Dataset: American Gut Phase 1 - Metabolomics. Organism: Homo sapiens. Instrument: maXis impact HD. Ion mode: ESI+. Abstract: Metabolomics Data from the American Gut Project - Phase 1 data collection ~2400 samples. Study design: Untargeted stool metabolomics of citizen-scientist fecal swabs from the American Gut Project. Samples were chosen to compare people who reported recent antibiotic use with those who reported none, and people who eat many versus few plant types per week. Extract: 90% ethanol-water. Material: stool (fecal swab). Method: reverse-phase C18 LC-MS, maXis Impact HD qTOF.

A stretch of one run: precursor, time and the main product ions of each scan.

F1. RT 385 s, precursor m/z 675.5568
strong [over 50%]: [283.263]
medium [10 to 50%]: [265.253; 284.267]
weak [up to 10%]: [247.241; 357.280; 266.256; 133.085; 85.101; 375.291; 153.128]

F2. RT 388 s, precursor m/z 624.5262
strong [over 50%]: [323.255]
medium [10 to 50%]: [622.029; 324.259]
weak [up to 10%]: [325.263; 540.006]

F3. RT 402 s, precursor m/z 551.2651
strong [over 50%]: [551.266]
medium [10 to 50%]: [523.271; 231.210; 524.274]
weak [up to 10%]: [495.275; 549.376; 508.242; 89.062; 536.241; 408.224]

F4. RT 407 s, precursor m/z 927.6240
strong [over 50%]: [927.624]
medium [10 to 50%]: [923.665; 925.479; 924.675]
weak [up to 10%]: [133.085; 89.060; 924.503; 177.111; 925.660; 923.501]

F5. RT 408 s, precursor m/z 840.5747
strong [over 50%]: [840.574]
weak [up to 10%]: [836.624; 837.461; 837.617; 133.085; 779.422; 838.464; 599.352; 89.060; 719.395]

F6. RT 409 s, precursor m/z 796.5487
strong [over 50%]: [796.549]
weak [up to 10%]: [792.596; 793.604; 794.517; 133.087; 89.060; 794.557; 775.573; 793.490]

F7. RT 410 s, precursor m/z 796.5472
strong [over 50%]: [796.548]
weak [up to 10%]: [792.599; 89.060; 133.087; 793.606; 794.551; 794.509; 775.563; 793.440]

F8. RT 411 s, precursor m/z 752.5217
strong [over 50%]: [752.522]
weak [up to 10%]: [748.571; 89.059; 693.381; 749.558; 133.085; 750.494; 750.530; 749.454]

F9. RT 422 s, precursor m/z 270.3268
strong [over 50%]: [153.126; 228.229; 85.069; 239.114; 119.084; 253.108; 230.193; 97.101; 247.225]

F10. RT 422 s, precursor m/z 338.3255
strong [over 50%]: [268.300]
medium [10 to 50%]: [336.298; 269.307]
weak [up to 10%]: [310.325; 277.288; 254.280; 111.113; 105.070; 151.095; 317.736]

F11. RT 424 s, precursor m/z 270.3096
strong [over 50%]: [85.104; 174.103; 149.130; 113.127; 171.120; 236.188; 156.175; 166.074; 113.963]
medium [10 to 50%]: [167.104]

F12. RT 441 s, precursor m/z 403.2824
strong [over 50%]: [403.281]
medium [10 to 50%]: [401.344]
weak [up to 10%]: [109.066; 97.066; 352.071; 285.182; 95.090; 383.353; 106.048; 135.046]
